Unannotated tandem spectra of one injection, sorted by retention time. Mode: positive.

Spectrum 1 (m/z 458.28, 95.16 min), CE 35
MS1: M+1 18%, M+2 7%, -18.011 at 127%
134.968[15]
189.137[11]
205.027[15]
206.868[17]
213.263[8]
258.318[7]
284.910[6]
302.336[9]
328.139[6]
330.180[9]
348.262[7]
373.267[21]
380.964[7]
391.471[10]
395.204[9]
421.518[26]
423.093[45]
427.150[31]
431.313[6]
439.392[27]
440.142[92]
441.143[100]

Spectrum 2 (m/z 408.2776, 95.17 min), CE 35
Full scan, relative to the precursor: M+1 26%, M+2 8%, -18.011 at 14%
164.017[13]
168.903[6]
183.126[37]
188.788[24]
207.243[6]
225.171[7]
259.013[6]
297.351[11]
306.000[13]
314.310[18]
323.378[9]
337.122[17]
341.261[15]
342.706[16]
355.179[7]
359.167[82]
363.844[17]
366.172[14]
371.965[18]
372.963[56]
390.180[100]
391.088[19]

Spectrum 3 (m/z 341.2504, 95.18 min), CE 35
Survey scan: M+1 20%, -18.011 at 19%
135.159[2]
142.848[5]
147.045[2]
151.079[3]
157.036[2]
169.166[3]
172.940[2]
187.037[3]
197.183[3]
208.932[2]
211.016[4]
245.292[4]
281.115[2]
299.276[3]
305.236[10]
323.218[100]

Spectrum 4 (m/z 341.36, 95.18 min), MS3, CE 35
120.910[12]
134.988[8]
144.990[11]
159.180[8]
163.236[6]
165.086[11]
173.091[8]
176.985[10]
187.029[19]
201.074[5]
203.357[9]
205.170[5]
214.955[6]
233.244[53]
234.982[5]
247.033[19]
251.312[100]
255.251[4]
259.320[5]
271.284[14]
299.323[16]
323.458[27]

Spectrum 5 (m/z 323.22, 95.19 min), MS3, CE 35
120.933[7]
137.138[4]
151.141[7]
155.018[10]
169.041[16]
170.902[4]
183.228[5]
185.081[6]
191.344[9]
197.194[8]
209.293[4]
211.206[5]
215.244[5]
227.306[5]
233.502[3]
239.191[4]
245.246[7]
247.212[11]
253.339[4]
279.244[10]
287.353[8]
305.389[100]

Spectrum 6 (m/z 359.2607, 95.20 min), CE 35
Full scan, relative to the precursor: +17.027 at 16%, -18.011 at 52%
247.271[6]
251.282[31]
315.277[2]
323.403[2]
341.352[100]

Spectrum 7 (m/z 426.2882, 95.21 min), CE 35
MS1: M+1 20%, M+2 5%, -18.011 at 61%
181.171[5]
207.063[7]
229.017[6]
271.044[5]
280.975[30]
294.216[9]
296.082[4]
297.214[8]
313.348[5]
330.257[8]
339.017[43]
339.656[4]
342.397[7]
366.190[6]
376.924[6]
385.033[8]
390.874[10]
394.751[14]
402.169[8]
403.887[6]
408.017[100]
409.251[10]

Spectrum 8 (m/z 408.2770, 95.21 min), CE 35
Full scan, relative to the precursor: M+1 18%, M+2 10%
141.028[16]
155.198[16]
163.013[18]
169.162[15]
201.026[25]
209.156[16]
251.245[17]
265.084[40]
281.084[23]
305.853[42]
313.191[20]
341.051[16]
343.133[37]
354.197[26]
355.273[50]
359.192[75]
367.141[22]
372.268[47]
373.132[73]
377.237[15]
390.345[100]
391.221[58]

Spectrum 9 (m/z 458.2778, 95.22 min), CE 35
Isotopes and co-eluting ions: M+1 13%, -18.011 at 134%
158.985[13]
191.025[18]
205.060[11]
208.029[10]
225.146[12]
253.283[8]
272.147[9]
305.327[10]
315.191[8]
351.820[13]
353.338[10]
370.411[8]
398.819[21]
408.462[25]
409.237[17]
412.671[8]
413.339[24]
422.834[21]
427.238[9]
439.401[48]
440.174[100]
441.102[94]

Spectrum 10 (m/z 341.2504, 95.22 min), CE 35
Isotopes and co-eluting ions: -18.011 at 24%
121.038[3]
134.985[3]
143.036[4]
148.919[3]
159.102[3]
169.060[5]
172.980[5]
187.102[3]
193.023[2]
207.151[2]
210.801[6]
225.197[3]
247.226[3]
277.171[2]
323.263[100]

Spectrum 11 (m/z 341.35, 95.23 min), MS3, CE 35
114.832[4]
120.968[5]
135.178[5]
136.511[7]
146.950[3]
149.179[9]
161.059[8]
163.074[10]
172.972[8]
175.109[21]
189.016[2]
201.114[15]
223.217[7]
233.281[100]
243.076[9]
247.350[31]
251.300[33]
257.333[4]
271.330[5]
291.423[4]
295.069[8]
323.463[65]

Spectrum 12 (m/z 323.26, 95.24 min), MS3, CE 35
135.218[14]
169.215[100]
175.429[39]
183.420[18]
185.029[13]
189.088[17]
245.110[66]
247.437[82]
255.139[20]
287.272[12]
295.348[29]
305.359[72]

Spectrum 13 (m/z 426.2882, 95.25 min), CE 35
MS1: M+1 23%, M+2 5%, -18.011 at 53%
138.913[5]
216.220[6]
239.277[7]
245.193[5]
263.001[5]
266.189[7]
278.960[9]
281.348[7]
283.245[5]
293.901[8]
297.199[17]
313.126[8]
317.212[6]
328.250[11]
376.915[13]
385.081[14]
389.407[9]
390.904[16]
395.263[5]
396.458[8]
408.130[100]
408.991[9]

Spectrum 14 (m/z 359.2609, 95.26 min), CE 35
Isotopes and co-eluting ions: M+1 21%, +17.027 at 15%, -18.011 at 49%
247.289[8]
251.300[47]
315.284[5]
323.335[4]
327.738[2]
341.253[100]

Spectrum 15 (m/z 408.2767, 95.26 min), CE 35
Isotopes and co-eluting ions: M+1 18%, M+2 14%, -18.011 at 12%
151.035[19]
157.043[19]
181.118[24]
215.042[20]
243.013[17]
250.946[8]
259.043[15]
260.991[24]
264.881[10]
276.144[23]
281.041[9]
310.987[14]
327.389[23]
335.234[17]
343.424[44]
355.343[21]
358.312[13]
359.202[95]
373.240[42]
374.344[22]
389.958[100]
391.257[16]

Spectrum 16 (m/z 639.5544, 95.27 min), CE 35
201.182[3]
275.003[2]
303.342[7]
313.357[4]
357.299[4]
359.274[8]
369.265[5]
370.896[3]
372.906[2]
374.930[6]
387.204[25]
389.275[25]
407.078[24]
427.326[5]
507.213[3]
563.190[8]
595.459[2]
603.940[12]
611.200[3]
612.121[29]
615.359[2]
621.494[100]

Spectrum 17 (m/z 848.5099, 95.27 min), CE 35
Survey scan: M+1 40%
289.863[6]
295.176[5]
313.071[9]
329.103[7]
335.131[4]
345.889[11]
348.988[8]
368.267[6]
372.711[6]
411.738[6]
549.576[5]
610.092[9]
623.580[4]
639.167[8]
655.571[13]
727.088[6]
743.216[7]
791.940[12]
803.289[3]
812.607[8]
830.631[27]
831.516[100]

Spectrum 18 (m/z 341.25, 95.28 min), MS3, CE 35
108.986[6]
118.867[8]
121.047[14]
125.008[5]
145.106[5]
149.126[5]
151.027[4]
156.905[11]
158.964[56]
165.237[5]
173.011[30]
198.889[5]
229.183[11]
233.311[84]
243.272[5]
246.717[8]
247.343[37]
251.135[100]
259.185[6]
273.031[5]
313.305[11]
323.417[52]

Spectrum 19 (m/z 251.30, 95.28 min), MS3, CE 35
93.103[90]
123.253[100]
135.117[72]

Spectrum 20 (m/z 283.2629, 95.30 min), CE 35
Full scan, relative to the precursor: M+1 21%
109.027[3]
115.025[4]
133.110[2]
134.913[7]
149.166[6]
151.042[2]
157.113[6]
163.105[3]
165.074[6]
170.992[4]
177.121[7]
182.968[3]
195.131[3]
199.173[4]
213.067[6]
224.985[6]
227.140[6]
239.267[2]
241.001[3]
247.238[47]
255.042[2]
265.208[100]

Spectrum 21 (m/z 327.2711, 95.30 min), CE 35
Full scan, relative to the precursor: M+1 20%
111.949[2]
200.121[3]
213.175[4]
228.093[5]
250.203[7]
279.130[8]
282.219[3]
292.022[4]
297.142[16]
300.312[2]
310.293[100]

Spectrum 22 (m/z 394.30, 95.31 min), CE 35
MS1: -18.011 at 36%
186.896[9]
219.094[17]
267.165[18]
293.683[23]
314.367[26]
315.169[11]
320.020[17]
327.283[26]
334.110[13]
341.077[17]
359.000[15]
362.654[15]
363.307[27]
376.429[100]
377.304[21]
378.151[13]
378.945[13]

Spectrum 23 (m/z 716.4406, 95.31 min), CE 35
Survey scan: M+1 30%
267.218[2]
373.196[8]
375.253[6]
382.882[4]
417.014[4]
502.696[3]
551.167[4]
565.801[3]
575.663[5]
593.032[5]
595.244[18]
604.067[4]
611.266[4]
653.032[2]
667.615[2]
680.122[2]
680.970[2]
682.264[3]
697.603[6]
699.222[100]

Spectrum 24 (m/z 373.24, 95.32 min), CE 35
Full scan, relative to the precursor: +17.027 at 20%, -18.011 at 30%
117.094[6]
131.046[6]
149.076[5]
161.114[8]
173.053[9]
183.036[8]
196.865[5]
240.981[6]
246.896[11]
257.082[4]
272.912[4]
279.039[28]
281.281[34]
298.192[6]
311.142[10]
315.150[7]
319.139[8]
336.942[33]
339.071[7]
354.675[14]
355.311[100]
357.234[8]

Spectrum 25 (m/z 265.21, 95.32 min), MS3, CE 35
80.885[3]
111.189[6]
122.976[4]
131.121[4]
135.117[3]
137.249[6]
149.051[7]
150.932[3]
153.182[7]
165.176[5]
177.252[3]
191.133[4]
205.324[2]
247.304[100]

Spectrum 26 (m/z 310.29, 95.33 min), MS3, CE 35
127.064[13]
129.081[31]
142.180[6]
146.747[6]
155.106[11]
156.095[22]
169.031[9]
170.238[8]
184.077[15]
198.119[14]
216.168[5]
225.295[6]
226.200[7]
227.207[7]
228.295[12]
248.569[16]
268.279[24]
282.345[80]
285.212[8]
288.208[28]
292.193[100]
299.198[9]

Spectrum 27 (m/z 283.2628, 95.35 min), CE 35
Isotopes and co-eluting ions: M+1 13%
96.955[4]
121.075[4]
135.035[5]
138.900[3]
141.015[2]
149.165[5]
156.922[4]
163.148[4]
167.195[3]
171.084[5]
199.180[4]
205.109[4]
213.063[5]
225.237[3]
226.944[4]
247.228[47]
265.249[100]

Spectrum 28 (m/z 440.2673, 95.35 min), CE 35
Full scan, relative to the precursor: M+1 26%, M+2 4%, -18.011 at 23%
132.884[16]
173.003[9]
195.104[11]
215.095[10]
227.101[10]
264.105[18]
281.252[27]
339.406[12]
342.141[12]
355.270[8]
357.168[9]
373.312[19]
374.951[13]
386.665[16]
391.175[13]
394.222[18]
395.483[9]
404.061[21]
404.847[20]
406.238[8]
422.169[100]
423.061[12]

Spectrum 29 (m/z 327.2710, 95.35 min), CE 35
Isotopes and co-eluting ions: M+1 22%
128.919[4]
170.046[3]
213.999[4]
227.925[3]
240.045[3]
264.980[2]
268.275[3]
272.340[3]
279.112[19]
282.232[5]
292.217[6]
293.045[2]
297.074[23]
310.158[100]
311.043[7]

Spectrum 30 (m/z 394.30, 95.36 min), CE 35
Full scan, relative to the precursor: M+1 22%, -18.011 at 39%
156.898[14]
176.915[19]
191.033[19]
222.169[8]
248.033[9]
265.149[15]
293.176[13]
319.727[9]
323.216[5]
326.674[13]
334.135[10]
345.313[35]
348.303[18]
353.327[38]
364.427[6]
376.236[61]
377.241[100]

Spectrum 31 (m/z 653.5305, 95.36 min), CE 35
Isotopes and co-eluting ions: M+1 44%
187.163[13]
218.908[17]
296.920[38]
345.421[44]
351.678[9]
383.090[11]
401.442[42]
411.392[25]
429.700[70]
443.429[100]
471.372[41]
485.397[52]
508.328[34]
523.217[29]
524.611[17]
599.747[95]
612.009[12]
635.690[54]
637.390[48]

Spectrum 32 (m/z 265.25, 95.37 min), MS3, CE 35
80.828[3]
85.102[3]
95.049[2]
97.085[4]
109.143[4]
112.822[2]
123.089[6]
125.165[3]
137.019[5]
141.052[5]
148.926[11]
151.175[4]
163.233[7]
166.957[4]
177.169[9]
191.300[5]
201.093[3]
205.354[4]
206.903[4]
222.811[3]
237.119[8]
247.162[100]

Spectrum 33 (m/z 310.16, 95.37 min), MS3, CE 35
100.641[5]
126.975[10]
128.945[18]
130.082[8]
141.042[7]
142.045[17]
142.990[20]
154.971[16]
156.002[13]
169.320[21]
170.265[14]
196.325[8]
207.041[5]
214.354[6]
227.768[18]
240.207[16]
247.399[6]
248.392[7]
264.053[9]
268.398[23]
282.205[100]
292.267[91]

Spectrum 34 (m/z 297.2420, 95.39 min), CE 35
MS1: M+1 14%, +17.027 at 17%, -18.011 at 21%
197.052[4]
239.204[8]
243.296[3]
261.247[7]
279.246[100]

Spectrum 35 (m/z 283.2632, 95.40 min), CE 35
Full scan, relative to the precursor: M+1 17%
94.980[9]
100.957[3]
109.010[5]
111.147[3]
120.962[3]
123.051[5]
135.088[10]
136.831[6]
149.137[5]
153.025[6]
155.049[8]
163.010[3]
171.008[3]
177.041[7]
179.147[4]
185.123[7]
191.175[10]
199.040[9]
225.047[12]
227.155[5]
247.145[63]
265.278[100]

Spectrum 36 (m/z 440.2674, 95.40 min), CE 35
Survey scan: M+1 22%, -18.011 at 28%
128.161[13]
145.132[8]
185.142[14]
235.256[11]
273.063[10]
333.278[22]
339.182[11]
346.871[11]
351.189[20]
353.215[24]
357.389[14]
369.183[9]
379.415[12]
380.030[8]
384.268[20]
387.032[34]
390.921[19]
399.111[14]
405.052[18]
406.864[7]
422.248[100]
423.350[16]

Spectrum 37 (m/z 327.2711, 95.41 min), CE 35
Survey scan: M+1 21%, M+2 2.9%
137.963[3]
157.024[5]
168.143[3]
180.141[3]
184.982[2]
220.875[3]
250.132[5]
254.144[5]
279.114[15]
286.273[2]
297.014[24]
298.358[5]
301.348[2]
310.243[100]
311.375[3]

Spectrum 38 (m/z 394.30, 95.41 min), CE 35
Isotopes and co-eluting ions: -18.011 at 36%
123.036[5]
140.966[8]
162.881[7]
197.167[8]
209.036[6]
237.107[41]
254.881[24]
268.970[23]
282.074[22]
293.239[15]
303.898[5]
306.220[14]
318.194[15]
341.119[61]
345.124[33]
350.353[9]
352.816[31]
359.016[32]
362.734[56]
376.255[81]
377.262[100]

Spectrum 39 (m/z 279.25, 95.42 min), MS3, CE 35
95.003[6]
96.928[6]
106.889[6]
109.275[3]
111.033[3]
134.810[2]
137.060[3]
138.946[2]
153.074[2]
162.760[7]
164.966[4]
167.212[3]
169.024[5]
182.972[20]
203.218[16]
209.122[3]
219.298[3]
221.158[100]
235.027[6]
237.270[16]
243.282[13]
261.296[25]

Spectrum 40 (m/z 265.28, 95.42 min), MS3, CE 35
77.270[4]
80.962[2]
95.146[4]
97.127[2]
125.104[3]
137.122[6]
140.938[2]
144.915[3]
148.998[8]
163.028[12]
170.994[3]
177.110[6]
193.174[5]
195.053[3]
205.116[3]
209.123[3]
247.235[100]

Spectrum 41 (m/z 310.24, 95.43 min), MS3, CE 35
100.995[7]
110.970[12]
128.350[8]
129.107[12]
129.765[10]
136.468[4]
137.198[7]
144.052[9]
152.052[11]
154.917[17]
156.245[9]
169.038[10]
170.152[12]
197.113[5]
200.019[8]
210.914[7]
212.694[6]
227.183[5]
240.184[5]
248.226[7]
282.177[100]
292.290[89]

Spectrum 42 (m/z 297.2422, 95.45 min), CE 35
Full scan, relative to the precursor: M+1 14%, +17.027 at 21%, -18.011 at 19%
138.967[3]
197.045[6]
211.066[2]
221.128[3]
237.285[3]
239.184[15]
243.053[2]
253.127[3]
255.231[2]
260.919[2]
279.229[100]

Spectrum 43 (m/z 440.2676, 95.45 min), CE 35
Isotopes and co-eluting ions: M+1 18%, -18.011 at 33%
169.049[18]
204.922[24]
266.304[30]
281.151[29]
287.343[37]
301.819[15]
303.106[10]
333.015[17]
353.232[25]
391.034[31]
404.329[40]
405.118[15]
412.192[12]
416.504[38]
421.341[31]
422.017[100]

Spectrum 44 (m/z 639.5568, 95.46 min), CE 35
190.137[10]
305.323[20]
338.987[11]
387.211[11]
389.406[62]
404.801[33]
406.223[18]
439.490[18]
521.439[33]
522.211[19]
533.081[13]
545.042[12]
577.792[10]
581.810[44]
586.235[15]
589.382[19]
598.118[12]
603.502[19]
611.732[59]
621.461[100]
622.194[10]
630.847[48]

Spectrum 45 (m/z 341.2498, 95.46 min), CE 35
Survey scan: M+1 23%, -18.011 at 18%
125.039[2]
159.016[4]
249.245[3]
273.097[3]
315.759[2]
325.226[100]
325.955[4]

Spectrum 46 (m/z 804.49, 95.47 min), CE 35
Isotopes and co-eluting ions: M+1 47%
279.163[3]
321.264[3]
373.285[3]
413.306[7]
415.233[5]
417.104[3]
426.792[3]
441.041[6]
454.357[4]
505.309[4]
571.542[3]
653.183[3]
683.291[24]
697.804[3]
699.306[8]
727.271[2]
741.797[4]
766.287[7]
768.157[9]
768.815[3]
786.949[47]
787.586[100]

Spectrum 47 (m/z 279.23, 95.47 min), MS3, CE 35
95.034[4]
111.142[3]
120.751[3]
125.151[9]
133.130[5]
134.891[6]
136.917[9]
148.864[14]
165.116[8]
181.250[20]
183.056[72]
191.102[3]
203.230[11]
205.102[15]
209.336[33]
219.375[10]
221.202[86]
233.261[11]
235.088[8]
237.026[26]
243.874[7]
261.326[100]

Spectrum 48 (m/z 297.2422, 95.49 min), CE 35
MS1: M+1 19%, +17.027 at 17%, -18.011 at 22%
139.066[2]
197.179[6]
237.255[2]
239.230[10]
261.192[5]
279.156[100]

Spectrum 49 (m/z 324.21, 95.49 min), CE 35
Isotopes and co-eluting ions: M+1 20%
212.059[2]
268.241[100]
306.148[2]

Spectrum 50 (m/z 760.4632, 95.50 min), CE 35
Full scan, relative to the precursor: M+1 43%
224.892[18]
266.181[12]
323.162[8]
397.008[34]
417.059[60]
437.130[7]
639.348[47]
655.612[6]
676.329[18]
699.626[22]
733.727[10]
742.419[11]
743.403[100]

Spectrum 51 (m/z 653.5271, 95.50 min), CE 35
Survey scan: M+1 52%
247.173[5]
265.174[6]
317.202[5]
341.112[7]
385.156[12]
387.388[11]
388.882[6]
401.180[12]
403.213[10]
439.312[10]
443.318[7]
498.875[5]
510.936[6]
522.476[5]
594.930[8]
599.759[9]
615.345[6]
617.199[11]
617.912[5]
621.514[5]
635.629[100]
636.455[6]

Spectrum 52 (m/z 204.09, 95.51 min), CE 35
83.934[2]
95.895[9]
96.951[6]
109.873[2]
113.931[47]
125.975[50]
137.968[23]
143.871[100]
144.991[8]
150.026[6]
156.009[18]
162.023[5]
162.948[2]
167.977[89]
186.050[47]
187.088[4]

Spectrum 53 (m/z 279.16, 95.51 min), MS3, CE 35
92.965[6]
94.954[23]
96.976[6]
109.014[4]
119.100[5]
137.237[5]
141.042[4]
146.879[6]
149.102[6]
162.963[4]
169.250[5]
174.945[4]
179.335[5]
181.207[4]
183.000[14]
191.163[6]
193.202[9]
203.176[9]
221.224[100]
237.247[35]
243.428[5]
261.235[29]

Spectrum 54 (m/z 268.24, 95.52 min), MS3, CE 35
212.118[100]

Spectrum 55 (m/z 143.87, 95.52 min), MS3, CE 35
108.865[3]
125.974[100]

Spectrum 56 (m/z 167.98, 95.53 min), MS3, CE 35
96.031[15]
97.244[6]
107.707[5]
108.740[3]
109.921[50]
124.030[3]
125.963[100]
126.889[15]
137.817[20]
140.923[4]
150.098[47]

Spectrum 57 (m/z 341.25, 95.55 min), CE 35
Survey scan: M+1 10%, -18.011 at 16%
135.117[3]
139.038[2]
142.897[5]
163.090[2]
168.903[5]
187.057[4]
197.242[3]
211.084[6]
245.309[4]
247.310[3]
305.361[4]
323.326[100]

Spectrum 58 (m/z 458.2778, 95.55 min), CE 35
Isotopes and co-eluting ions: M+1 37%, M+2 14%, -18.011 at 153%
149.070[8]
168.918[7]
194.985[8]
207.116[10]
250.931[9]
283.284[18]
294.190[8]
322.879[5]
328.391[8]
356.909[6]
366.778[6]
367.448[10]
391.407[24]
409.433[10]
411.436[11]
415.813[10]
422.281[7]
423.385[7]
438.028[6]
440.258[100]
441.396[94]
443.284[5]

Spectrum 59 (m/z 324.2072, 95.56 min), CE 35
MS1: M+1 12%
212.105[9]
268.188[100]

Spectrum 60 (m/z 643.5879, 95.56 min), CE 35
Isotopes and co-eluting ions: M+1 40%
206.894[18]
232.844[27]
361.396[20]
372.890[17]
389.196[24]
433.298[30]
456.166[31]
469.758[56]
517.466[39]
531.942[24]
551.668[22]
558.401[26]
576.539[25]
583.580[21]
584.786[21]
596.559[84]
599.461[17]
608.115[23]
612.490[100]
621.016[38]
625.503[92]
626.275[21]

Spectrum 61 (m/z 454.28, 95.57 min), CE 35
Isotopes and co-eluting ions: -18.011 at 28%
160.983[17]
166.970[12]
173.160[10]
185.084[10]
188.110[19]
190.828[12]
215.161[14]
225.192[13]
277.314[12]
350.158[10]
353.210[32]
354.797[16]
363.757[11]
383.463[11]
394.077[12]
395.328[11]
396.255[17]
408.336[23]
433.373[10]
433.979[14]
436.234[100]
437.450[14]

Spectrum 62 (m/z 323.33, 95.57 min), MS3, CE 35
130.880[2]
135.367[11]
136.931[6]
154.933[14]
157.381[3]
163.110[4]
165.154[14]
169.233[12]
171.045[4]
183.216[22]
241.399[8]
243.412[5]
245.319[27]
247.283[15]
259.310[7]
267.376[9]
287.379[13]
295.189[12]
301.857[10]
304.790[9]
305.411[100]

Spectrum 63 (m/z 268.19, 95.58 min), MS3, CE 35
212.163[100]
252.167[7]

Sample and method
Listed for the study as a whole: food metagenome, blank sample
Mass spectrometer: LTQ-FT (Thermo Fisher Scientific)
Sample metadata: organism: food metagenome; food: Lactic acid bacteria beverages
Dataset: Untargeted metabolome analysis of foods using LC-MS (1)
